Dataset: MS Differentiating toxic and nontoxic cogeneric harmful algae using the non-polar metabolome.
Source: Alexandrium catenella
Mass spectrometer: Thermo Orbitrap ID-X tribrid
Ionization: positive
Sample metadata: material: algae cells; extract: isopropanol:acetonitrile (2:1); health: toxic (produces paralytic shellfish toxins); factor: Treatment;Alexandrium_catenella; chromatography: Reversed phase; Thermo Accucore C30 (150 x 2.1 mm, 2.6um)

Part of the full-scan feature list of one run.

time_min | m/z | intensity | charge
7.28 | 860.734 | 8.8e5 | 1
7.28 | 1632.322 | 8.2e5 | -
7.28 | 1009.862 | 6.9e5 | -
7.28 | 966.803 | 6.0e5 | -
7.28 | 982.807 | 5.2e5 | 1
7.28 | 956.828 | 5.1e5 | -
7.29 | 1376.952 | 3.1e6 | 1
7.30 | 870.755 | 4.4e6 | 1
7.30 | 912.708 | 4.4e6 | 1
7.30 | 762.661 | 3.1e6 | 1
7.30 | 1019.786 | 1.4e6 | 1
7.30 | 842.745 | 1.4e6 | 1
7.30 | 1421.153 | 1.3e6 | 1
7.30 | 896.770 | 1.2e6 | 1
7.30 | 887.754 | 1.2e6 | -
7.30 | 698.630 | 9.0e5 | 1
7.30 | 774.661 | 8.6e5 | 1
7.30 | 1861.424 | 7.3e5 | 1
7.30 | 832.739 | 6.1e5 | 1
7.30 | 882.668 | 5.9e5 | 1
7.30 | 996.801 | 5.0e5 | -
7.30 | 1913.452 | 5.0e5 | -
7.30 | 954.812 | 5.0e5 | -
7.31 | 1074.848 | 3.9e6 | 1
7.31 | 995.710 | 3.2e6 | 1
7.31 | 882.755 | 2.3e6 | 1
7.31 | 791.616 | 2.2e6 | 1
7.31 | 1018.786 | 1.3e6 | -
7.31 | 754.635 | 1.1e6 | -
7.31 | 1452.983 | 9.4e5 | 1
7.31 | 870.718 | 8.2e5 | -
7.31 | 737.608 | 7.6e5 | 1
7.31 | 1407.064 | 7.4e5 | 1
7.31 | 817.632 | 6.5e5 | -
7.31 | 361.222 | 6.1e5 | -
7.31 | 810.698 | 4.8e5 | -
7.31 | 1046.875 | 4.6e5 | 1
7.31 | 942.724 | 4.6e5 | -
7.31 | 1124.864 | 3.6e6 | 1
7.31 | 478.389 | 3.6e6 | 1
7.31 | 764.677 | 3.3e6 | 1
7.31 | 1045.725 | 2.9e6 | 1
7.31 | 824.713 | 2.5e6 | 1
7.31 | 1068.801 | 2.5e6 | 1
7.31 | 1020.859 | 2.0e6 | 1
7.31 | 1379.106 | 1.3e6 | 1
7.31 | 838.728 | 1.0e6 | 1
7.31 | 724.645 | 9.6e5 | -
7.31 | 994.843 | 8.6e5 | 1
7.31 | 952.739 | 7.9e5 | 1
7.31 | 992.791 | 6.8e5 | 1
7.31 | 1142.368 | 6.8e5 | 1
7.31 | 1025.836 | 6.2e5 | -
7.31 | 998.781 | 5.8e5 | 1
7.31 | 1012.824 | 4.5e5 | -
7.32 | 1006.843 | 2.8e6 | 1
7.32 | 962.781 | 2.1e6 | 1
7.32 | 1303.364 | 1.8e6 | 1
7.32 | 834.755 | 1.7e6 | 1
7.32 | 980.828 | 1.4e6 | 1
7.32 | 848.770 | 1.3e6 | 1
7.32 | 1402.968 | 1.2e6 | 1
7.32 | 1086.849 | 9.6e5 | 1
7.33 | 910.750 | 3.3e6 | -
7.33 | 965.800 | 1.8e6 | -
7.33 | 869.663 | 1.1e6 | -
7.33 | 1416.031 | 1.0e6 | 1
7.33 | 1888.446 | 1.0e6 | 1
7.33 | 1937.460 | 7.5e5 | 1
7.33 | 1032.859 | 7.2e5 | 1
7.33 | 1590.461 | 6.9e5 | -
7.33 | 801.680 | 6.6e5 | -
7.33 | 1318.380 | 6.0e5 | -
7.34 | 948.801 | 2.7e6 | 1
7.34 | 926.723 | 1.6e6 | 1
7.34 | 888.765 | 1.2e6 | 1
7.35 | 1785.397 | 3.4e6 | 1
7.35 | 970.786 | 2.2e6 | 1
7.35 | 1762.399 | 1.7e6 | -
7.35 | 1328.066 | 1.6e6 | 1
7.35 | 1735.381 | 1.4e6 | 1
7.35 | 1327.063 | 1.1e6 | -
7.35 | 935.653 | 1.1e6 | 1
7.35 | 1790.351 | 8.3e5 | 1
7.35 | 893.743 | 8.2e5 | -
7.35 | 955.749 | 6.7e5 | 1
7.35 | 1305.385 | 6.7e5 | 1
7.35 | 1742.345 | 5.2e5 | -
7.36 | 922.786 | 2.2e6 | 1
7.36 | 1816.367 | 9.0e5 | 1
7.36 | 1018.828 | 8.6e5 | 1
7.36 | 822.719 | 5.3e5 | -
7.36 | 1563.143 | 5.3e5 | 1
7.36 | 993.646 | 4.8e5 | -
7.36 | 945.610 | 4.6e5 | -
7.37 | 908.771 | 4.3e6 | 1
7.37 | 1510.153 | 9.6e5 | 1
7.37 | 770.666 | 6.7e5 | -
7.37 | 725.649 | 6.5e5 | -
7.37 | 987.666 | 5.2e5 | 1
7.37 | 1766.350 | 5.1e5 | -
7.38 | 913.748 | 3.3e6 | -
7.38 | 936.823 | 3.2e6 | 1
7.38 | 979.873 | 2.9e6 | -
7.38 | 850.692 | 2.7e6 | 1
7.38 | 978.870 | 2.7e6 | -
7.38 | 952.854 | 1.9e6 | 1
7.38 | 992.885 | 1.7e6 | 1
7.38 | 934.807 | 1.6e6 | 1
7.38 | 887.732 | 1.5e6 | -
7.38 | 750.661 | 1.1e6 | 1
7.38 | 1136.864 | 1.1e6 | 1
7.38 | 800.677 | 1.1e6 | -
7.38 | 1685.366 | 1.0e6 | 1
7.38 | 870.667 | 8.3e5 | -
7.38 | 1660.354 | 7.7e5 | -
7.38 | 967.874 | 7.4e5 | -
7.38 | 1741.339 | 7.2e5 | -
7.38 | 1806.483 | 6.2e5 | -
7.38 | 1150.880 | 6.2e5 | -
7.38 | 921.772 | 5.6e5 | -
7.38 | 867.728 | 5.1e5 | -
7.38 | 1182.948 | 4.7e5 | -
7.39 | 816.708 | 2.1e6 | 1
7.39 | 793.632 | 2.1e6 | 1
7.39 | 843.648 | 1.1e6 | 1
7.39 | 1543.112 | 1.0e6 | 1
7.39 | 1447.158 | 6.6e5 | -
7.39 | 898.786 | 6.5e5 | -
7.39 | 966.870 | 5.5e5 | -
7.39 | 1431.050 | 5.5e5 | -
7.39 | 844.739 | 5.4e5 | 1
7.39 | 458.420 | 4.8e5 | -
7.39 | 550.418 | 4.5e5 | -
7.39 | 1070.799 | 4.5e5 | -
7.40 | 814.692 | 4.9e6 | -
7.40 | 872.771 | 4.4e6 | 1
7.40 | 492.405 | 1.7e6 | 1
7.40 | 939.727 | 5.1e5 | -
7.40 | 1160.886 | 4.8e5 | -
7.41 | 978.755 | 3.0e6 | 1
7.41 | 1644.124 | 1.3e6 | 1
7.41 | 1036.833 | 1.2e6 | -
7.41 | 1186.901 | 1.0e6 | 1
7.41 | 845.663 | 6.8e5 | 1
7.42 | 842.715 | 4.3e6 | -
7.42 | 1505.015 | 4.1e6 | 1
7.42 | 910.786 | 3.7e6 | 1
7.42 | 946.786 | 2.4e6 | 1
7.42 | 924.802 | 1.9e6 | 1
7.42 | 1661.363 | 6.4e5 | 1
7.42 | 1537.173 | 5.5e5 | -
7.42 | 712.645 | 8.8e5 | -
7.42 | 982.807 | 8.7e5 | -
7.43 | 1763.410 | 4.7e6 | 1
7.43 | 1307.016 | 1.9e6 | 1
7.43 | 1818.382 | 1.1e6 | 1
7.43 | 1216.387 | 8.8e5 | -
7.43 | 1843.386 | 8.4e5 | -
7.43 | 1468.061 | 7.8e5 | 1
7.43 | 961.668 | 7.7e5 | -
7.43 | 1664.479 | 5.0e5 | -
7.44 | 1761.396 | 2.0e6 | 1
7.44 | 1217.387 | 1.3e6 | 1
7.44 | 981.766 | 1.1e6 | -
7.44 | 1868.400 | 1.0e6 | 1
7.44 | 595.472 | 7.5e5 | -
7.44 | 1711.380 | 7.2e5 | 1
7.44 | 1038.840 | 4.8e5 | -
7.45 | 1811.413 | 4.2e6 | -
7.45 | 996.801 | 4.0e6 | 1
7.45 | 173.449 | 2.3e6 | -
7.45 | 956.791 | 2.0e6 | -
7.45 | 1393.122 | 1.6e6 | 1
7.45 | 982.786 | 1.4e6 | 1
7.45 | 1890.462 | 1.1e6 | 1
7.45 | 876.707 | 5.7e5 | -
7.45 | 932.588 | 5.3e5 | -
7.46 | 852.708 | 3.1e6 | 1
7.46 | 988.824 | 2.0e6 | 1
7.46 | 1785.397 | 1.7e6 | 1
7.47 | 902.723 | 3.8e6 | 1
7.47 | 826.692 | 3.7e6 | 1
7.47 | 866.781 | 2.2e6 | 1
7.47 | 1737.397 | 1.7e6 | 1
7.47 | 1037.836 | 1.3e6 | -
7.47 | 894.667 | 8.7e5 | -
7.47 | 1842.386 | 7.6e5 | -
7.48 | 815.547 | 2.6e6 | 1
7.48 | 842.723 | 2.5e6 | 1
7.48 | 1430.046 | 1.7e6 | 1
7.48 | 921.694 | 1.3e6 | -
7.48 | 957.795 | 1.0e6 | -
7.48 | 1050.849 | 9.9e5 | 1
7.48 | 1688.384 | 9.6e5 | -
7.48 | 1685.366 | 8.6e5 | -
7.49 | 1544.093 | 4.0e6 | 1
7.49 | 1018.786 | 2.3e6 | -
7.49 | 870.755 | 6.6e5 | 1
7.49 | 1186.901 | 5.8e5 | -
7.49 | 1571.992 | 5.8e5 | 1
7.49 | 897.750 | 5.6e5 | -
7.50 | 1068.802 | 3.5e6 | 1
7.50 | 776.677 | 2.6e6 | 1
7.50 | 479.393 | 1.2e6 | -
7.50 | 950.802 | 1.1e6 | -
7.50 | 1435.096 | 1.0e6 | 1
7.50 | 1034.838 | 9.1e5 | 1
7.50 | 1409.939 | 8.7e5 | 1
7.50 | 1432.003 | 8.2e5 | -
7.50 | 966.812 | 7.7e5 | -
7.50 | 902.652 | 7.3e5 | -
7.50 | 822.755 | 6.9e5 | -
7.50 | 1577.159 | 6.0e5 | 1
7.50 | 1161.889 | 5.1e5 | -
7.51 | 738.661 | 3.8e6 | 1
7.51 | 1062.849 | 2.4e6 | 1
7.51 | 764.677 | 2.4e6 | 1
7.51 | 819.648 | 2.0e6 | 1
7.51 | 1076.864 | 1.7e6 | 1
7.51 | 808.740 | 8.6e5 | -
7.51 | 997.726 | 7.9e5 | 1
7.51 | 834.755 | 6.7e5 | 1
7.51 | 971.710 | 4.7e5 | -
7.51 | 1020.880 | 4.7e5 | -
7.52 | 1407.137 | 1.4e6 | 1
7.52 | 734.588 | 1.0e6 | 1
7.52 | 279.159 | 7.7e5 | -
7.52 | 1021.804 | 5.2e5 | -
7.53 | 836.750 | 2.3e6 | 1
7.53 | 920.770 | 2.1e6 | 1
7.53 | 923.854 | 1.3e6 | 1
7.53 | 937.870 | 1.2e6 | 1
7.53 | 1006.843 | 6.9e5 | -
7.53 | 887.696 | 6.0e5 | -
7.53 | 976.833 | 4.7e6 | 1
7.53 | 950.817 | 3.9e6 | 1
7.53 | 871.679 | 2.7e6 | 1
7.53 | 897.694 | 2.7e6 | 1
7.53 | 969.764 | 8.7e5 | -
7.53 | 910.750 | 6.8e5 | -
7.53 | 949.804 | 5.5e5 | -
7.53 | 1018.844 | 4.9e5 | 1
7.54 | 960.859 | 3.4e6 | 1
7.54 | 921.694 | 3.2e6 | 1
7.54 | 970.786 | 2.6e6 | -
7.54 | 936.766 | 2.4e6 | 1
7.54 | 974.875 | 2.1e6 | 1
7.54 | 1842.463 | 1.5e6 | 1
7.54 | 1792.447 | 1.3e6 | -
7.54 | 1817.456 | 1.2e6 | 1
7.54 | 948.859 | 8.6e5 | 1
7.54 | 919.816 | 7.5e5 | -
7.54 | 338.342 | 6.4e5 | -
7.54 | 1591.174 | 5.0e5 | 1
7.55 | 947.710 | 4.4e6 | 1
7.55 | 878.724 | 3.3e6 | 1
7.55 | 1444.062 | 2.3e6 | 1
7.55 | 934.844 | 1.9e6 | 1
7.55 | 895.736 | 1.4e6 | -
7.55 | 955.758 | 1.2e6 | -
7.55 | 838.750 | 1.0e6 | 1
7.55 | 1044.802 | 9.1e5 | 1
7.55 | 1867.474 | 8.7e5 | 1
7.55 | 869.721 | 7.8e5 | -
7.56 | 818.722 | 2.7e6 | -
7.56 | 980.770 | 2.5e6 | 1
7.56 | 173.448 | 1.5e6 | -
7.56 | 1451.402 | 1.1e6 | 1
7.56 | 1290.406 | 8.3e5 | 1
7.56 | 1538.185 | 7.6e5 | 1
7.56 | 1470.077 | 7.3e5 | 1
7.56 | 930.755 | 5.3e5 | -
7.56 | 927.765 | 4.7e5 | -
7.57 | 795.648 | 3.2e6 | 1
7.57 | 896.791 | 2.3e6 | 1
7.57 | 918.812 | 1.1e6 | -
7.57 | 1563.350 | 8.8e5 | 1
7.57 | 820.730 | 5.5e5 | -
7.57 | 549.488 | 4.5e5 | -
7.58 | 1739.412 | 2.1e6 | 1
7.58 | 1587.350 | 1.7e6 | 1
7.58 | 1713.397 | 1.7e6 | 1
7.58 | 870.776 | 1.5e6 | -
7.58 | 846.754 | 1.3e6 | 1
7.58 | 1021.826 | 8.8e5 | -
7.58 | 1744.368 | 8.4e5 | 1
7.58 | 1046.838 | 6.9e5 | -
7.58 | 1770.384 | 6.1e5 | 1
7.58 | 1020.823 | 6.0e5 | -
7.58 | 823.682 | 4.8e5 | -
7.59 | 1668.337 | 4.1e6 | 1
7.59 | 896.770 | 3.7e6 | 1
7.59 | 495.441 | 1.5e6 | -
7.59 | 595.472 | 1.2e6 | 1
7.59 | 1618.321 | 1.2e6 | 1
7.59 | 882.755 | 1.1e6 | 1
7.59 | 861.637 | 1.0e6 | -
7.59 | 1611.351 | 1.0e6 | 1
7.59 | 898.749 | 1.0e6 | -
7.59 | 1694.352 | 8.8e5 | 1
7.59 | 913.651 | 6.4e5 | -
7.59 | 523.472 | 5.3e5 | -
7.60 | 1689.397 | 3.5e6 | 1
7.60 | 828.708 | 3.3e6 | 1
7.60 | 954.755 | 1.5e6 | -
7.60 | 938.809 | 1.4e6 | -
7.60 | 1642.321 | 1.3e6 | 1
7.60 | 881.734 | 1.2e6 | 1
7.60 | 886.692 | 1.1e6 | -
7.60 | 952.824 | 9.7e5 | -
7.60 | 922.783 | 8.5e5 | -
7.61 | 752.677 | 3.1e6 | 1
7.61 | 819.648 | 2.4e6 | 1
7.61 | 726.661 | 1.8e6 | 1
7.61 | 802.692 | 1.6e6 | 1
7.61 | 899.753 | 1.1e6 | -
7.61 | 822.755 | 6.4e5 | 1
7.62 | 1458.077 | 1.3e6 | -
7.62 | 938.781 | 1.2e6 | -
7.62 | 1571.142 | 1.0e6 | -
7.62 | 1721.371 | 8.7e5 | -
7.62 | 1521.096 | 5.3e5 | -
7.63 | 1791.443 | 3.6e6 | 1
7.63 | 1715.412 | 3.4e6 | 1
7.63 | 1765.428 | 2.9e6 | 1
7.63 | 1742.431 | 2.0e6 | -
7.63 | 1797.403 | 1.2e6 | -
7.63 | 894.812 | 9.9e5 | 1
7.63 | 823.823 | 9.6e5 | -
7.63 | 870.754 | 6.3e5 | -
7.64 | 736.718 | 1.4e6 | 1
7.64 | 900.744 | 1.3e6 | 1
7.65 | 995.781 | 1.5e6 | -
7.65 | 1433.141 | 5.6e5 | 1
7.65 | 979.847 | 5.6e5 | -
7.65 | 897.694 | 3.8e6 | 1
7.65 | 1867.475 | 3.2e6 | 1
7.65 | 920.771 | 2.5e6 | -
7.65 | 1919.506 | 2.1e6 | 1
7.65 | 1820.470 | 1.8e6 | -
7.65 | 1899.449 | 1.2e6 | 1
7.65 | 1873.434 | 9.0e5 | -
7.65 | 1010.817 | 6.7e5 | -
7.65 | 1848.431 | 6.2e5 | 1
7.65 | 956.770 | 5.9e5 | -
7.65 | 1822.415 | 5.8e5 | -
7.66 | 1817.459 | 4.5e6 | 1
7.66 | 1070.817 | 4.4e6 | 1
7.66 | 1843.474 | 3.9e6 | 1
7.66 | 1768.446 | 3.6e6 | -
7.66 | 1024.833 | 1.8e6 | -
7.66 | 948.801 | 1.7e6 | 1
7.66 | 1824.423 | 7.6e5 | -
7.66 | 1455.033 | 7.5e5 | 1
7.66 | 984.802 | 6.0e5 | -
7.67 | 978.839 | 2.3e6 | -
7.67 | 772.649 | 1.5e6 | 1
7.67 | 910.807 | 1.5e6 | 1
7.67 | 904.739 | 1.4e6 | 1
7.67 | 998.818 | 1.1e6 | 1
7.68 | 1772.398 | 7.4e5 | 1
7.68 | 1496.093 | 6.8e5 | -
7.69 | 778.692 | 2.5e6 | 1
7.69 | 1526.421 | 1.5e6 | 1
7.69 | 492.405 | 1.3e6 | 1
7.69 | 1365.425 | 1.1e6 | 1
7.69 | 1723.387 | 5.0e5 | -
7.69 | 1570.488 | 4.7e5 | -
7.70 | 1572.124 | 4.9e6 | 1
7.70 | 854.723 | 3.7e6 | 1
7.70 | 821.663 | 3.5e6 | 1
7.70 | 1667.412 | 2.1e6 | 1
7.71 | 880.739 | 2.7e6 | 1
7.71 | 1641.397 | 2.2e6 | 1
7.71 | 1433.015 | 2.2e6 | 1
7.71 | 1458.077 | 1.5e6 | 1
7.71 | 1798.411 | 9.1e5 | 1
7.72 | 1743.442 | 3.4e6 | 1
7.72 | 1132.854 | 1.9e6 | 1
7.72 | 1615.381 | 8.2e5 | -
7.73 | 1794.463 | 4.2e6 | 1
7.73 | 923.710 | 3.3e6 | 1
7.73 | 972.801 | 2.0e6 | 1
7.73 | 975.821 | 9.5e5 | -
7.73 | 946.807 | 9.5e5 | 1
7.73 | 745.632 | 7.5e5 | -
7.74 | 1845.489 | 3.2e6 | 1
7.75 | 1022.817 | 4.4e6 | -
7.75 | 1717.428 | 3.4e6 | 1
7.75 | 1021.796 | 2.2e6 | -
7.75 | 949.726 | 2.1e6 | 1
7.75 | 825.738 | 1.2e6 | -
7.75 | 936.823 | 8.1e5 | -
7.75 | 771.647 | 6.3e5 | -
7.75 | 649.519 | 5.1e5 | -
7.76 | 824.770 | 2.9e6 | 1
7.76 | 1691.413 | 2.5e6 | 1
7.76 | 1971.538 | 2.2e6 | 1
7.76 | 623.503 | 1.5e6 | -
